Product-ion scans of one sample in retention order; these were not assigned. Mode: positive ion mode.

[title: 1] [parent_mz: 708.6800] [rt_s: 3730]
m/z  relative abundance
184.0720  457
185.0759  90
186.0761  54
495.2626  325
551.3244  924
607.3866  999
663.4484  362
$$$$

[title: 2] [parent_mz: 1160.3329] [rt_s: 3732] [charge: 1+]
m/z  relative abundance
267.0250  59
281.1634  123
341.1215  113
355.0682  324
356.2106  118
371.2344  44
372.1738  46
429.1479  303
430.2155  222
446.1830  37
503.1849  115
504.2120  70
652.1584  25
874.4758  85
1110.7976  85
1112.2828  999
1126.4076  343
1127.3156  24
$$$$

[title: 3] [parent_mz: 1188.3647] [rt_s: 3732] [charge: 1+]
m/z  relative abundance
266.9807  87
281.0152  438
282.0580  117
340.9789  352
341.9889  186
355.1205  686
356.1650  370
371.0855  104
372.3247  153
429.1414  999
430.1240  366
445.2186  228
503.1021  161
504.1428  167
520.1547  111
578.0767  174
1112.2838  764
1126.2639  463
$$$$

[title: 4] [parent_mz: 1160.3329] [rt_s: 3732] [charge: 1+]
m/z  relative abundance
267.0324  60
281.0597  153
324.9315  38
340.9879  143
355.0364  598
371.1768  54
414.8852  25
429.0688  571
429.8042  40
445.0746  63
503.1316  299
519.2347  50
577.2169  41
651.1472  43
1095.2889  58
1110.2710  144
1111.2631  999
1125.3450  384
$$$$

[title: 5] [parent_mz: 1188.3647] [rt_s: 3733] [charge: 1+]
m/z  relative abundance
267.0608  124
281.0479  178
325.1168  88
341.0309  296
355.0850  836
371.0893  90
415.0522  61
429.0974  999
429.8897  44
445.1264  116
503.1155  473
577.2511  57
651.1652  39
755.3608  29
1111.3079  297
1125.4407  182
1170.1865  30
1171.2671  52
$$$$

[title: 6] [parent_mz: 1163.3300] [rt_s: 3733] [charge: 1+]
m/z  relative abundance
283.0890  42
355.0856  268
356.0625  106
357.1009  116
372.1685  48
429.1794  187
430.1716  203
431.1714  132
432.1519  116
503.0320  106
504.0994  64
505.1697  71
506.1822  46
579.1912  42
1112.7747  44
1114.2468  999
1127.5956  57
1128.4048  288
$$$$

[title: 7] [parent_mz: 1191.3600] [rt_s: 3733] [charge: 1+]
m/z  relative abundance
281.0265  429
281.9952  228
341.0657  395
342.0893  194
355.1223  724
356.1472  562
357.1937  423
371.2053  188
429.0756  999
430.1567  628
431.0884  748
432.1219  311
503.1842  252
504.1467  386
505.2196  255
1113.5634  244
1114.4127  747
1128.5060  382
$$$$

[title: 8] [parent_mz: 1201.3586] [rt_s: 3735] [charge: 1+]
m/z  relative abundance
449.4460  334
517.9640  596
665.2313  420
698.2440  324
772.2706  363
778.8027  484
786.4144  365
848.8767  439
980.3069  355
1020.3221  338
1061.5905  757
1086.1765  266
1107.3351  245
1120.0095  646
1121.3025  371
1154.2258  917
1166.2535  415
1183.6655  999
$$$$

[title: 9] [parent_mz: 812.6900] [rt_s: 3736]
m/z  relative abundance
184.1130  403
185.1148  32
208.0450  53
627.7217  999
628.6467  97
630.8379  24
632.8591  139
671.8180  95
689.7245  41
714.6774  24
725.6459  44
752.7122  183
753.7203  580
755.0466  96
784.1276  36
793.9757  27
794.7834  787
795.9045  75
$$$$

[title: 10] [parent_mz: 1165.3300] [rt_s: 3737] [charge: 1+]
m/z  relative abundance
281.0531  101
282.0443  59
283.0925  51
355.1494  181
356.1115  66
357.0485  276
358.0946  44
359.1905  77
429.1428  149
430.1302  160
431.1182  205
432.1088  70
433.1838  46
505.1293  94
506.1810  49
1115.1273  112
1116.2445  999
1130.3978  318
$$$$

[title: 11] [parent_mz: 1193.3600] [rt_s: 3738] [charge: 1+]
m/z  relative abundance
341.0497  382
342.1603  252
355.1703  835
356.2548  581
357.1940  999
358.1251  319
359.1071  333
429.1507  790
430.1508  357
431.2685  777
432.1716  467
433.2253  318
434.3140  285
446.7281  309
505.2411  264
894.1287  276
1116.3552  972
1130.1564  326
$$$$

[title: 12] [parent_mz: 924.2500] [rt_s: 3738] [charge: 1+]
m/z  relative abundance
115.0628  58
214.8488  56
219.1327  46
237.0774  999
238.0786  194
239.0747  170
252.1392  55
306.2175  53
351.9508  53
353.4381  54
399.9351  49
618.1790  62
660.5265  61
717.1339  61
717.4851  52
765.5031  56
851.3744  58
$$$$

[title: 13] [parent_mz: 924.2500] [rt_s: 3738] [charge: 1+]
m/z  relative abundance
207.0152  112
237.0040  999
238.0827  368
239.0499  333
267.0445  61
311.0707  161
313.1132  62
355.2196  73
357.1240  60
371.2422  80
372.0850  65
429.1706  95
431.1791  95
445.2579  84
446.1856  99
447.1528  83
607.3077  68
609.1870  82
$$$$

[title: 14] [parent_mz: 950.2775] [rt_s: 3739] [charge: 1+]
m/z  relative abundance
552.5376  224
578.6521  229
589.6211  440
590.5472  349
599.4641  273
642.5619  228
810.6561  273
853.1155  191
855.6929  270
868.9104  277
870.7927  155
887.0530  617
889.7841  291
890.7463  355
891.5144  183
931.9575  999
932.9049  384
941.5695  159
$$$$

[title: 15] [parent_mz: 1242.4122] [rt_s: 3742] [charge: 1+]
m/z  relative abundance
402.1054  255
630.9658  179
661.5239  197
789.7858  146
809.8691  211
834.0223  402
835.0604  999
835.8157  619
963.2579  151
1125.2292  154
1161.3748  215
1198.0825  154
1198.8983  316
1206.2272  217
1207.1036  204
1213.1385  201
1224.2194  363
1225.1782  297
$$$$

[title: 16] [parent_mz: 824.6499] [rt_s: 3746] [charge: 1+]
m/z  relative abundance
184.0358  708
641.7008  25
644.7000  83
662.7611  37
683.0234  37
683.7019  999
764.6801  167
765.6687  168
780.6964  20
805.8264  22
806.7266  40
$$$$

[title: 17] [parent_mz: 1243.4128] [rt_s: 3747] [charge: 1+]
m/z  relative abundance
503.5086  420
647.5941  406
809.7117  532
813.4408  685
834.6409  350
835.3933  342
840.2435  999
860.8849  372
976.8485  515
1000.8114  352
1009.0355  461
1056.0554  369
1057.0842  390
1074.3094  414
1182.2550  578
1209.2683  532
1227.2964  483
1228.0251  401
$$$$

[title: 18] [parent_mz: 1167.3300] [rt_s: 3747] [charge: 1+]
m/z  relative abundance
1118.3447  999
1149.3627  935
$$$$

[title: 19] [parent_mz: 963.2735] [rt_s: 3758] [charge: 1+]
m/z  relative abundance
549.6392  149
602.5814  302
603.6413  166
616.7118  113
617.5199  119
635.5139  207
681.6249  122
711.7960  109
809.9253  170
811.8160  122
853.9546  130
881.9884  178
899.8348  255
902.9072  151
903.8247  172
927.8865  231
944.8274  910
945.7970  999
$$$$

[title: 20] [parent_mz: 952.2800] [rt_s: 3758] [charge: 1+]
m/z  relative abundance
237.0868  118
445.0248  86
498.4053  58
578.6291  63
665.4670  68
785.8776  47
837.8652  60
845.8052  56
859.8710  77
870.9563  56
889.5847  61
891.9926  119
892.7067  114
902.6309  93
903.3051  999
934.0918  391
935.0099  235
944.4297  74
$$$$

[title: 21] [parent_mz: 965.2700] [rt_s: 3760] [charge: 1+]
m/z  relative abundance
415.2721  170
504.7213  114
551.6287  280
576.5179  116
721.6422  121
767.8463  154
782.7200  251
824.0315  127
825.5577  135
871.7725  163
883.8269  150
901.8978  275
904.7330  167
905.7444  357
906.6576  235
922.0421  145
946.8969  494
947.9814  999
$$$$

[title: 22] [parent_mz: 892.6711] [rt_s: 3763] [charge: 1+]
m/z  relative abundance
183.9904  999
606.5967  27
707.0891  22
707.7483  176
756.7150  56
805.5947  22
810.7374  263
811.8190  43
829.7848  99
833.6484  57
834.6345  39
847.9022  31
856.8181  23
873.8279  27
874.8250  75
$$$$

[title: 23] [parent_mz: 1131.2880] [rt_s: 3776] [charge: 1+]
m/z  relative abundance
251.0240  242
267.0842  414
281.1603  467
341.0700  416
342.1105  342
355.1007  999
356.1536  255
357.0828  292
371.1937  609
372.1826  292
373.1667  428
429.1487  441
430.1455  269
431.1007  307
445.1941  682
446.2376  309
447.1821  365
520.2167  144
$$$$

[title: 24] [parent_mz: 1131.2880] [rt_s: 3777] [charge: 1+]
m/z  relative abundance
266.9570  273
281.0722  235
325.0607  184
341.0164  322
341.9912  299
355.1355  999
356.1349  289
371.0795  806
372.2269  439
429.1853  486
430.1356  388
445.1091  650
446.1727  590
503.2214  165
519.0330  186
520.2263  207
1029.9292  203
1085.8173  159
$$$$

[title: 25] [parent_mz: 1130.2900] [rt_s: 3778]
m/z  relative abundance
250.9568  73
267.0130  270
281.0019  281
324.9244  154
340.9890  524
355.0305  984
371.0688  999
429.0818  611
445.0923  941
503.1780  179
519.1967  192
972.0497  58
972.7170  92
1028.7935  366
1029.6923  105
1070.0647  52
1084.7032  342
1112.1687  163
$$$$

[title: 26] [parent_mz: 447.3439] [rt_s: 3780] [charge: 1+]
m/z  relative abundance
99.1013  161
141.0634  644
148.9862  61
289.0753  999
307.1502  295
431.1635  28
$$$$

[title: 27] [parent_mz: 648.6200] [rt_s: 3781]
m/z  relative abundance
95.0846  51
106.8630  45
201.1044  52
225.9890  56
247.2710  50
262.2507  242
264.2645  88
288.3466  64
302.9269  49
338.0950  59
350.1581  52
381.8635  50
394.8974  53
404.2218  59
458.6812  51
596.6946  51
607.1978  50
648.6133  999
$$$$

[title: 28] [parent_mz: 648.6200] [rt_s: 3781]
m/z  relative abundance
603.4329  38
630.6826  999
631.7021  53
$$$$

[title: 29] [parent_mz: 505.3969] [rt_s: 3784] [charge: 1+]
m/z  relative abundance
125.0431  43
151.0759  49
281.1482  109
283.0450  196
343.2728  52
391.4001  51
415.2319  80
416.9624  160
417.9302  40
444.7878  75
447.5081  184
449.4895  56
460.2924  400
461.2052  40
469.6779  58
487.4072  999
488.4239  122
497.3058  59
$$$$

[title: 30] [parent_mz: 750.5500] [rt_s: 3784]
m/z  relative abundance
146.9811  24
184.0723  983
185.0760  210
186.0767  83
387.2876  21
453.2171  52
579.3568  263
626.5809  205
705.4968  999
$$$$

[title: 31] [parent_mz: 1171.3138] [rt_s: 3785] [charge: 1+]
m/z  relative abundance
580.8461  149
711.1387  133
787.7750  166
791.8081  147
834.9962  189
836.6821  143
915.8645  155
1032.1754  144
1078.3787  138
1086.8921  211
1112.1287  320
1113.0284  132
1125.7422  228
1126.9805  999
1128.0322  205
1137.0609  128
1154.0986  660
1155.2632  738
$$$$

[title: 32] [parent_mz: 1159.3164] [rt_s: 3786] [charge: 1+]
m/z  relative abundance
281.0216  337
355.0893  313
371.1191  489
430.1953  399
445.1604  775
503.2151  241
780.2928  194
810.8376  238
824.7852  231
996.8846  999
997.9977  456
1083.4412  303
1095.7616  442
1099.1072  189
1121.0864  210
1123.1383  220
1141.2349  842
1142.0715  247
$$$$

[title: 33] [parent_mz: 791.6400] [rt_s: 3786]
m/z  relative abundance
184.0650  999
185.0786  187
186.1583  32
606.6558  263
650.6211  78
666.6835  22
667.8345  37
747.7509  21
748.6823  37
773.8719  61
$$$$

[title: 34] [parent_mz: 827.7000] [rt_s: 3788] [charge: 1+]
m/z  relative abundance
184.0395  999
185.0675  29
571.6604  22
642.7605  24
685.8131  45
686.7427  350
767.7728  91
768.6932  92
769.7500  25
783.6614  28
784.6886  25
808.8324  34
809.8102  390
$$$$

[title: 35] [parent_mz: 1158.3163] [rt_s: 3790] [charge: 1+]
m/z  relative abundance
341.0270  203
355.1251  365
371.1729  485
429.1756  318
445.1475  267
503.2435  164
815.7212  142
835.8572  131
837.8988  196
987.0939  180
996.8046  347
1069.9250  156
1095.2006  255
1097.9995  164
1112.9595  132
1126.3524  145
1140.1160  999
1140.9128  433
$$$$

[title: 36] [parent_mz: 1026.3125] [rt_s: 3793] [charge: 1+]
m/z  relative abundance
236.9965  103
681.2506  28
755.2151  61
976.7203  150
977.3420  999
978.0303  26
$$$$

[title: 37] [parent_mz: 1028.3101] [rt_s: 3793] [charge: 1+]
m/z  relative abundance
163.0590  41
223.0632  38
225.0418  30
237.0775  999
238.0777  222
239.0747  153
261.7300  21
311.0960  38
445.2137  21
813.0071  23
851.6763  21
999.3898  20
$$$$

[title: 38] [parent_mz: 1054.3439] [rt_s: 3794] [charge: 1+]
m/z  relative abundance
411.2812  57
428.3879  62
479.5331  106
496.4004  74
634.7603  72
744.4894  89
755.3970  80
772.4861  62
819.0546  73
850.4836  66
955.7415  65
978.2454  999
992.0651  84
994.0702  53
1011.8373  62
1018.7399  117
1036.9570  91
1038.1521  154
$$$$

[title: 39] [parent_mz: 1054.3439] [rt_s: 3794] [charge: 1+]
m/z  relative abundance
355.1619  76
402.1850  49
564.2912  47
681.1959  48
697.5569  39
755.3940  41
757.7736  38
772.6288  46
833.8514  39
836.7019  70
896.1356  58
939.8298  41
966.0007  73
967.0416  41
977.3647  999
993.9392  79
1036.3964  231
1037.9896  43
$$$$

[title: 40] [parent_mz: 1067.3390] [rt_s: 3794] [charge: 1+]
m/z  relative abundance
319.1810  164
415.4417  213
428.4357  206
494.4109  481
600.5157  245
757.6730  202
766.6329  319
768.7285  228
786.6069  237
822.7343  150
836.1027  283
864.0403  206
871.2821  297
962.7800  191
1008.8448  306
1034.0013  285
1050.0886  999
1050.9939  630
$$$$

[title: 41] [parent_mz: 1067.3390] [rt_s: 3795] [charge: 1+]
m/z  relative abundance
281.3498  234
519.5983  200
637.4939  232
752.8256  200
757.7421  348
784.1562  239
863.9762  197
896.0306  240
950.9797  219
970.3951  273
992.9341  215
996.0819  252
1008.0874  556
1011.8279  999
1024.6360  221
1049.1697  994
1050.1733  557
1051.1417  410
$$$$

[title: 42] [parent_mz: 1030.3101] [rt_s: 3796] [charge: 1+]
m/z  relative abundance
150.1387  28
162.1977  32
163.0587  44
237.0777  999
238.0781  298
239.0742  380
240.0727  49
312.0987  48
322.2363  31
427.3870  30
457.4361  27
518.4324  34
645.2739  26
887.1794  31
910.5099  30
$$$$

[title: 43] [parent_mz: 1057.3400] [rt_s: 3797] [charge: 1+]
m/z  relative abundance
268.0138  121
386.1614  106
446.2650  100
611.8749  110
649.7200  212
651.7040  999
691.6589  105
826.9191  191
959.8496  141
980.4106  387
981.5414  220
983.6453  193
994.1367  97
997.9027  281
1012.0764  102
1038.4081  101
1039.0128  307
1039.7776  296
$$$$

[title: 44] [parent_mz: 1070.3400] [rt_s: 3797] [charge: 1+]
m/z  relative abundance
355.2032  149
371.2606  137
443.4809  209
444.3414  328
519.1833  120
532.3281  129
667.4493  237
756.7159  152
775.7483  168
814.0227  215
870.0807  187
888.9448  219
968.7775  116
1021.4839  128
1034.2501  137
1038.8704  186
1052.3398  999
1053.2887  201
$$$$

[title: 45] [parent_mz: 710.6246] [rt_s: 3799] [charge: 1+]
m/z  relative abundance
311.3524  43
409.4356  37
410.3656  120
411.4513  57
437.4514  86
438.4480  122
439.4440  83
575.5778  27
576.5551  72
577.6329  245
586.7560  27
609.5583  37
647.5436  123
664.6989  92
665.5084  999
666.5214  31
692.4973  46
693.7223  86
$$$$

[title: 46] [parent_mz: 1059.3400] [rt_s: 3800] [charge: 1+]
m/z  relative abundance
357.2323  287
404.2279  209
686.4698  219
749.6943  649
791.6138  208
795.6205  215
837.1793  232
959.0826  284
978.0981  460
979.9694  209
982.4218  999
999.1710  223
999.8981  251
1004.0033  209
1014.1226  286
1027.2019  223
1041.1232  550
1042.0881  559
$$$$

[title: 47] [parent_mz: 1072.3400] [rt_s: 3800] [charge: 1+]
m/z  relative abundance
341.0875  264
355.0405  537
372.0694  243
417.1792  266
429.1697  327
430.3769  403
445.1224  355
446.1859  498
521.2392  401
737.8744  412
761.5598  290
763.1680  435
851.9454  333
901.0552  270
936.7714  250
1035.7982  310
1053.9668  999
1055.3287  345
$$$$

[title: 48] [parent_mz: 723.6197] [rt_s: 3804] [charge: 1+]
m/z  relative abundance
184.1744  191
186.0957  129
364.3533  138
471.2419  62
577.6685  72
599.5721  999
600.3642  75
625.6873  527
642.6895  84
649.7637  61
660.7866  228
663.4386  79
664.5734  90
667.7573  115
678.5874  252
680.7072  80
705.6541  391
706.6545  148
$$$$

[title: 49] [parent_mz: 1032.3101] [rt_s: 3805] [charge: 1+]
m/z  relative abundance
237.0066  38
237.9850  21
239.0239  31
759.3563  21
761.2432  23
982.4425  138
983.3203  999
984.0106  26
$$$$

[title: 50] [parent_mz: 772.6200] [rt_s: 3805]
m/z  relative abundance
184.0117  848
197.0204  274
364.3858  99
367.3790  73
378.3120  285
381.3643  85
390.3857  167
392.3320  174
395.3785  126
406.3237  219
434.4762  69
631.6697  999
709.6831  72
712.6608  532
713.6312  579
727.6791  273
729.6100  130
754.7727  316
$$$$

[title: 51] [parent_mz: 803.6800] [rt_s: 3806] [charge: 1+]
m/z  relative abundance
183.9873  999
184.9897  204
186.0478  70
414.3038  31
661.7145  24
662.7130  291
678.6239  30
679.7112  52
743.5096  21
744.6711  28
759.5310  155
760.5814  249
784.7625  155
785.7722  242
803.6866  240
$$$$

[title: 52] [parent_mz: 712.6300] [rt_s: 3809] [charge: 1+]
m/z  relative abundance
269.3222  54
270.2392  41
412.4342  75
413.4327  49
425.4067  999
426.4183  999
566.5995  182
588.6304  128
607.6791  66
625.5728  41
631.6121  32
649.4180  52
652.6915  36
667.5647  213
676.7816  45
693.9462  66
694.8181  224
695.6169  106
$$$$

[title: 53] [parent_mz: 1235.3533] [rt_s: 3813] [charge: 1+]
m/z  relative abundance
281.2642  67
282.1336  70
325.1142  50
341.0157  82
342.1959  68
355.1542  77
356.3486  39
577.2328  157
633.3489  132
790.6725  48
843.2719  117
904.2277  80
950.7897  98
1148.0392  232
1184.6367  90
1186.4036  999
1217.8345  120
1226.0229  261
$$$$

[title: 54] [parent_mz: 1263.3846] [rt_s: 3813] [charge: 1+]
m/z  relative abundance
267.1787  187
281.1105  201
282.8162  174
341.1997  595
355.2283  547
356.1339  636
357.1859  879
429.2270  999
430.2097  604
431.3370  140
503.1703  561
505.1707  155
831.3896  255
1011.0422  129
1110.4045  218
1187.2002  483
1200.6417  152
1201.4775  517
$$$$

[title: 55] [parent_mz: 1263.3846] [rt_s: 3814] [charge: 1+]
m/z  relative abundance
281.0542  344
282.0331  195
341.0318  257
355.1383  427
356.0176  659
371.1329  198
429.2010  999
430.1880  278
445.2957  347
447.1678  173
503.1125  324
504.2403  420
533.1929  157
679.5101  141
1185.3643  173
1186.3503  651
1200.4690  295
1245.2025  291
$$$$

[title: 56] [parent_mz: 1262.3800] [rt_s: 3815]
m/z  relative abundance
281.0695  309
325.1573  80
327.0999  73
341.1703  234
355.2051  545
415.1035  242
429.1528  999
445.1647  111
503.1530  579
577.2897  112
656.0228  67
907.0707  65
939.7242  73
947.4302  79
1081.8724  93
1184.8512  334
1185.6844  167
1199.5406  291
$$$$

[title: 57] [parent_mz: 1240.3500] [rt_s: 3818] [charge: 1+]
m/z  relative abundance
1239.4160  129
1240.4055  999
$$$$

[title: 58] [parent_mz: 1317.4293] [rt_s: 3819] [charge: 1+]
m/z  relative abundance
401.7197  161
563.1937  150
712.8844  196
741.6671  202
812.5306  201
823.6274  371
825.0043  166
847.1780  224
868.8743  187
1093.8285  174
1239.4379  187
1243.9917  236
1260.0958  272
1274.9570  168
1283.5012  261
1299.6543  174
1300.4142  499
1309.0247  999
$$$$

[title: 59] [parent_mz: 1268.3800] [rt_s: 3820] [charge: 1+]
m/z  relative abundance
324.7954  320
357.8839  243
429.2128  371
430.3908  364
431.1383  591
432.0727  630
489.2737  239
507.7849  326
520.1958  253
953.1039  410
983.5759  435
1191.0673  999
1195.1919  314
1204.2897  260
1205.1681  405
1222.2725  297
1224.2354  657
1225.9934  260
$$$$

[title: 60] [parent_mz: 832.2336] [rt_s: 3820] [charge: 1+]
m/z  relative abundance
149.0440  333
167.0544  76
184.0722  127
221.0830  396
225.0415  193
239.0935  193
266.9972  40
281.0496  353
285.0080  266
299.0601  460
341.0161  174
344.9745  110
355.0679  999
359.0266  257
400.9823  91
415.0344  207
418.9929  52
429.0861  57
$$$$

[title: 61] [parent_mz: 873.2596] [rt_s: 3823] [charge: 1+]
m/z  relative abundance
184.0472  165
275.0536  82
506.3575  84
599.5552  848
687.7356  569
688.7156  113
690.6494  79
731.6085  240
732.7947  98
812.9550  232
813.6553  999
814.6191  619
827.8020  131
829.6992  281
830.7292  118
837.9958  115
854.9135  421
855.8409  185
$$$$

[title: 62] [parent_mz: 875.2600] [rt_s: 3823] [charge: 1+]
m/z  relative abundance
107.0251  33
109.0996  43
120.9654  402
164.0071  637
173.9343  35
184.0720  570
274.9677  87
425.3953  121
463.2184  52
485.1286  35
544.1857  36
601.5114  47
694.2142  34
711.6256  205
712.6238  158
733.6057  999
734.6090  637
831.5790  70
$$$$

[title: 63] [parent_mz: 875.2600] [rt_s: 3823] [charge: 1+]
m/z  relative abundance
184.0527  43
600.6263  51
601.5815  111
689.7277  42
733.7223  999
734.6786  494
751.8015  70
752.8131  30
815.6843  44
816.6959  36
829.7780  46
831.6727  983
832.6896  484
833.4659  21
856.8616  47
857.8369  33
$$$$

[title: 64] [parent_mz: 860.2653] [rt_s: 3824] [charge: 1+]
m/z  relative abundance
184.0761  141
208.0055  216
355.0859  308
653.6211  265
673.6282  160
674.6200  792
675.6635  803
772.6741  427
773.6790  348
799.8293  243
800.7549  369
801.7443  999
802.7637  154
803.4851  651
804.5386  654
816.7194  213
841.8894  514
842.8027  313
$$$$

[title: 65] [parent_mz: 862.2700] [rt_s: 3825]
m/z  relative abundance
207.9927  68
564.1721  55
655.6901  188
676.6459  60
677.6511  205
679.8005  78
721.8613  55
764.7205  120
775.5132  320
802.6877  906
803.6139  999
804.4170  61
805.3798  70
816.8226  62
818.0035  61
820.0183  76
843.9128  132
844.6810  152
$$$$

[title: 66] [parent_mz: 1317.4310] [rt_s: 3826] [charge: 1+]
m/z  relative abundance
481.2022  443
599.8058  408
706.7705  400
812.8000  332
839.2568  799
865.7185  665
967.0236  739
1063.6569  416
1072.8989  595
1124.0728  345
1163.7235  717
1178.4983  530
1222.1063  839
1232.5299  324
1241.2284  783
1268.3890  891
1273.2886  999
1299.2699  958
$$$$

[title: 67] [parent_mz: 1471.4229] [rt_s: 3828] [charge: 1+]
m/z  relative abundance
575.5627  56
599.6786  435
611.2896  39
623.5757  42
837.3685  49
847.6382  149
849.5957  110
855.5591  134
871.4871  138
873.4014  999
874.0432  50
880.7046  42
881.5841  40
897.6694  210
898.6456  45
1074.1350  46
1159.2286  66
1415.8481  42
$$$$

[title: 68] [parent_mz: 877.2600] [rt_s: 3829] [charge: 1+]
m/z  relative abundance
184.1236  105
577.5484  56
602.6859  34
603.7468  42
621.6473  59
734.9113  33
735.7637  999
736.7460  540
800.7076  51
813.8864  47
817.5856  91
819.0297  48
831.9359  26
832.7534  32
833.7249  147
834.8029  57
858.8926  39
859.8126  161
$$$$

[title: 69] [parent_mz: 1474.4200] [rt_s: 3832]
m/z  relative abundance
599.5538  265
600.4314  39
601.6686  305
849.6047  31
857.6295  31
873.5863  999
874.5662  82
875.5641  862
899.5750  35
901.6016  28
1194.0038  23
$$$$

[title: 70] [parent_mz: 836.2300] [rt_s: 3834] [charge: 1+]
m/z  relative abundance
146.9809  139
149.0440  127
184.0720  104
221.0830  123
223.0793  66
281.0501  65
283.0470  67
299.0601  79
300.0607  61
301.0573  107
355.0679  144
356.0681  129
357.0656  220
358.0671  85
652.5961  999
653.6006  358
776.5873  312
777.5915  131
$$$$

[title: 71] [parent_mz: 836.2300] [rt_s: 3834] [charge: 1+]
m/z  relative abundance
267.0357  21
281.0331  36
282.0522  35
283.0634  51
355.0751  105
356.0949  100
357.0826  197
358.0923  88
359.0679  52
431.1238  25
505.1903  29
507.2454  25
651.6364  148
652.7927  41
653.7896  22
776.6632  999
777.6785  487
819.2072  23
$$$$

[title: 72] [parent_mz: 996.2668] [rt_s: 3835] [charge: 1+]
m/z  relative abundance
207.0751  43
237.0235  999
266.9627  44
281.0192  56
311.0372  168
341.0139  54
355.0423  149
371.0823  124
385.1179  62
429.0957  131
445.1940  79
459.1931  98
503.1517  42
519.0686  35
533.1855  53
607.2698  57
681.3507  58
978.1804  31
$$$$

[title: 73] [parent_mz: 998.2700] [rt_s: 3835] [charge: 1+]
m/z  relative abundance
129.8462  31
202.2249  29
223.0624  148
225.0558  40
229.7871  30
237.0778  999
238.0785  267
239.0748  203
311.0965  34
374.1632  29
424.0241  30
548.7228  36
581.3349  32
667.4260  31
681.1313  35
697.3080  37
715.3704  28
733.4902  29
$$$$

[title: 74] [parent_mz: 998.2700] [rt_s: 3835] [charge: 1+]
m/z  relative abundance
207.1462  52
237.0649  999
238.0494  264
239.0694  257
267.1744  50
281.1099  64
311.2075  116
313.1601  88
355.1727  145
356.1345  83
357.1528  54
371.2117  74
385.2086  60
429.2349  70
430.1455  52
683.4052  49
835.7076  70
836.8516  59
$$$$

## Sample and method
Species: Mus musculus
Mass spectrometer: LTQ Orbitrap Velos
Study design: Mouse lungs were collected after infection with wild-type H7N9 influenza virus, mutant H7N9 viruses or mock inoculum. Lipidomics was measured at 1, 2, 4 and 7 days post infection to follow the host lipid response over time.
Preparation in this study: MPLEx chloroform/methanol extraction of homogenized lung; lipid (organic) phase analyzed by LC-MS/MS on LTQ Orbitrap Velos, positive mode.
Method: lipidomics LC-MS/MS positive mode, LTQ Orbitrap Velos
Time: 7 days
Material: lung
Dataset: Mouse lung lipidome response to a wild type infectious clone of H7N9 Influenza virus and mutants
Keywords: omics, lipidomics, H7N9
MassIVE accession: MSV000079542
